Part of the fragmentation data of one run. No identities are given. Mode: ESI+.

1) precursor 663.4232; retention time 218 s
133.0822:618 145.0879:999 221.1350:840 228.9969:586 256.2267:555 384.2163:666 465.2808:682 494.9751:682 504.3144:666 514.1831:714 519.0128:840 544.3304:777 574.0868:714 588.3567:618 600.8932:745 635.3681:698 660.8793:840 661.3768:650

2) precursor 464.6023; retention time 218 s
133.0899:527 144.0831:518 177.1150:545 199.1223:999 269.1504:490 283.2017:472 300.8940:509 325.2040:608 326.8674:527 332.9676:490 340.2132:608 365.1313:509 371.2284:481 381.2775:500 430.7213:563 444.9716:518 462.9294:500 462.9748:500

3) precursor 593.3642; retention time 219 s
178.1227:281 199.1083:251 276.1558:281 282.1914:246 309.1886:256 364.2004:241 415.2542:221 424.4637:276 437.2245:266 473.2024:246 494.2936:281 531.0023:226 546.8399:231 551.9044:266 566.9014:286 582.8582:271 590.8623:999 591.3815:507

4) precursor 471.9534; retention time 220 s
133.0866:842 134.0912:693 164.1078:574 177.1137:999 199.1262:515 215.1172:432 221.1399:470 233.1100:447 277.0977:455 282.1615:462 296.1880:440 320.8665:477 339.2159:418 427.2541:432 464.9334:515 469.9276:462 470.2744:597 471.9533:753

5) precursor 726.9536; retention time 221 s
131.0718:510 592.3647:554 597.8688:586 627.8931:565 648.4091:674 669.1931:706 669.3551:695 681.0781:576 684.6500:510 685.3947:532 702.3806:510 715.9002:500 718.4021:586 719.9213:543 723.6718:521 724.4411:999 724.9611:521 725.4518:500

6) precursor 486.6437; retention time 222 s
124.0835:283 133.0873:999 175.1060:279 177.1111:360 199.1283:558 221.1375:549 243.1526:288 271.1672:270 283.1788:410 298.1742:283 319.1940:310 327.1989:320 335.1864:257 348.2202:288 353.2355:405 390.2424:266 397.2620:274 479.2838:477

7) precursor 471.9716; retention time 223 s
133.0841:484 221.1354:999 235.9103:443 239.1454:515 252.2173:402 259.0822:463 260.9912:402 283.1821:371 318.8742:536 318.9914:412 327.1845:453 352.2415:618 382.2538:474 413.8694:546 414.2824:525 419.1970:371 469.1909:391 469.3860:443

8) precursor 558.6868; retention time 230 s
102.0708:309 117.0733:299 133.0874:999 134.0982:330 177.1119:546 199.1281:397 230.1488:340 243.1517:474 245.1547:314 350.2650:304 393.2430:335 427.9309:360 475.7513:330 541.3237:355 552.6578:412 553.3144:319 556.6595:319 558.6846:386

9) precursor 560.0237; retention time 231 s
101.0556:698 133.0872:999 145.0929:626 177.1126:818 199.1251:650 265.1626:914 309.1979:650 320.1935:710 365.0899:686 365.2281:794 377.8862:794 405.2006:842 472.9693:794 510.5044:674 544.0665:662 545.9802:662 557.0211:626 558.3555:686

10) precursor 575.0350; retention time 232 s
102.0641:539 133.0840:442 176.1104:530 192.1185:460 221.1370:999 243.1561:513 249.1520:495 459.2574:433 505.2446:460 510.5535:442 532.6729:486 539.9760:513 560.0112:513 560.3268:460 560.6801:610 564.3372:610 572.3770:530 573.3355:557

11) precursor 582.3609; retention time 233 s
177.1098:389 188.1051:404 243.1555:389 298.1671:442 309.1923:389 319.3004:381 336.0937:427 337.1779:374 403.4760:419 429.2117:397 457.2903:511 465.2683:374 548.7775:465 552.9850:381 558.0261:404 580.3499:999 580.6729:473 580.7014:496

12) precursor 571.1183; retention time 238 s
102.0641:611 199.1252:555 221.1470:488 234.9302:555 243.1400:577 329.1955:621 416.2768:455 424.7058:477 461.6617:566 527.8895:555 548.5397:611 552.7932:466 560.0912:855 563.0333:577 564.8429:677 565.3348:555 567.8069:721 569.5577:999

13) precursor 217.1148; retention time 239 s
126.9701:328 157.0912:475 159.1075:426 160.9878:295 175.1058:229 176.9298:295 194.9750:483 215.0876:999

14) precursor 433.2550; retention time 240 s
140.0283:333 206.9468:960 235.0492:999 260.9525:842 300.8219:176 329.2786:646 336.8055:607 346.2735:588 347.9935:745 368.9816:372 387.2451:470 394.0048:685 431.2533:803 431.3455:901

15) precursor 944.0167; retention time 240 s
510.9988:616 620.0952:566 663.9639:749 667.9122:633 673.8541:866 684.1765:599 735.8423:899 778.8198:666 806.4568:833 848.5609:766 876.5558:583 879.3561:566 887.6830:649 888.6672:949 900.7006:599 902.0028:999 903.5989:799 939.8889:566

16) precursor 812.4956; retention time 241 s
242.1298:716 443.9780:682 495.9012:616 528.9966:549 653.0989:516 662.8058:599 685.8793:450 687.3130:516 701.4050:932 703.8474:832 742.4361:666 747.9000:666 751.8718:599 794.9100:632 809.1203:999 809.9977:466 810.4734:450 810.7227:583

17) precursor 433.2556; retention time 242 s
210.9184:709 233.1436:999 308.1822:226 332.8735:500 346.1143:274 348.9220:419 373.9475:870 389.9239:516 396.0096:661 396.1640:741 412.4578:902 430.1645:193 431.2216:757 431.2835:516

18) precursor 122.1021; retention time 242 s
90.1162:352 107.0692:999 120.0825:633

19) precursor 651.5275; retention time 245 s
126.0530:49 212.1997:160 213.2000:41 213.2169:31 234.1823:131 235.1850:42 271.2765:65 279.2418:341 280.2433:68 337.2462:999 338.2473:373 339.2503:71 342.0030:32

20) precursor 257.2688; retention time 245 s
93.0330:40 99.0455:83 138.9825:117 143.9972:57 178.0750:38 180.0692:93 195.0084:93 212.1102:112 212.2005:999 213.2059:297 213.8439:33 214.1583:38 215.2048:90 224.1842:109 236.0110:83 239.0375:86 255.1515:81

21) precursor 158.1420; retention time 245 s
98.0954:302 99.0693:289 114.0927:394 123.0947:348 128.1079:999 133.0771:322 136.1054:375 141.9552:322 142.1196:204 144.1286:315 146.0963:210 154.9985:256 156.1377:355

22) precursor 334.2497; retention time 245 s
95.0880:264 126.0562:328 155.1397:170 181.0637:230 212.2019:999 224.1395:207 234.1822:121 235.0583:170 236.9717:234 259.0339:204 268.1591:170 274.1086:136 279.2385:479 293.2608:132 307.2118:128 316.9547:207 321.2480:204 324.0929:162

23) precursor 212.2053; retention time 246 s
95.0861:999 125.9677:723 137.1357:799 159.9771:876 164.9883:799 178.1281:799 179.1439:630 188.0123:661 191.0252:661 195.1195:538 199.0186:492 202.1181:876 210.1273:783

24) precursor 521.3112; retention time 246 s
133.0817:500 135.0053:725 166.0891:500 175.0874:773 228.9278:628 302.8162:500 321.9295:918 362.9904:677 390.9695:500 392.9153:451 455.0805:870 469.2464:789 474.9875:548 477.9538:451 498.4897:999 507.1873:548 517.7854:789 519.3214:483

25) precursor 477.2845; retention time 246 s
175.0821:830 177.1125:615 185.9691:800 201.9286:999 233.9371:692 304.9840:630 314.7976:800 358.9607:615 376.1050:892 377.0973:892 386.1924:538 390.1870:492 416.2100:554 434.2054:937 435.0143:677 451.8012:830 452.4951:661 459.2878:723

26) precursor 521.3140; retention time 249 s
227.9654:999 267.2638:571 274.9557:785 287.9323:599 298.9611:728 310.1655:713 327.0150:542 369.9450:685 383.0395:585 405.2082:628 480.4885:613 481.2607:785 481.9812:870 495.1744:557 497.9276:642 498.4650:713 498.4961:785 500.9824:757

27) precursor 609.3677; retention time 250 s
148.9332:696 166.0891:874 177.1124:785 196.9497:732 204.9736:660 233.1313:999 270.9749:892 272.8089:696 335.8930:660 346.8552:714 353.0032:732 412.0051:678 435.2175:714 450.2293:696 472.9169:678 495.4889:696 538.7837:910 552.9942:678

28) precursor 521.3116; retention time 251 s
141.0282:88 144.0784:701 172.9745:964 173.0791:841 175.0294:578 175.0847:736 218.9070:789 281.0530:683 320.9342:736 341.2343:631 376.9504:929 470.8726:508 476.0547:701 480.4886:999 498.5001:491 499.2338:508 507.2992:596

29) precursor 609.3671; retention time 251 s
143.0747:693 155.0951:821 161.0180:725 173.0844:790 189.1078:790 219.1366:821 239.1574:677 247.0209:677 288.1451:790 291.2369:902 441.2694:805 470.9590:999 482.1429:870 493.2814:951 495.2675:693 559.3051:902 564.2614:821 597.1634:693

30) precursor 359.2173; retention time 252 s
161.9611:745 231.0217:781 256.8961:363 275.9893:781 276.9222:854 306.8387:273 318.1565:999 341.2159:890

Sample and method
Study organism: Homo sapiens
Mass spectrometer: maXis
Preparation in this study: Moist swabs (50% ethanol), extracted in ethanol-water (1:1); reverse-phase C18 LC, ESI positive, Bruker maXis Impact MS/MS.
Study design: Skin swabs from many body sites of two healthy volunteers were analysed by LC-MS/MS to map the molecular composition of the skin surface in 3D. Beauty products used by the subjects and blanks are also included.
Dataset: 3D molecular analysis of skin surface -man -Woman. MS/MS Data
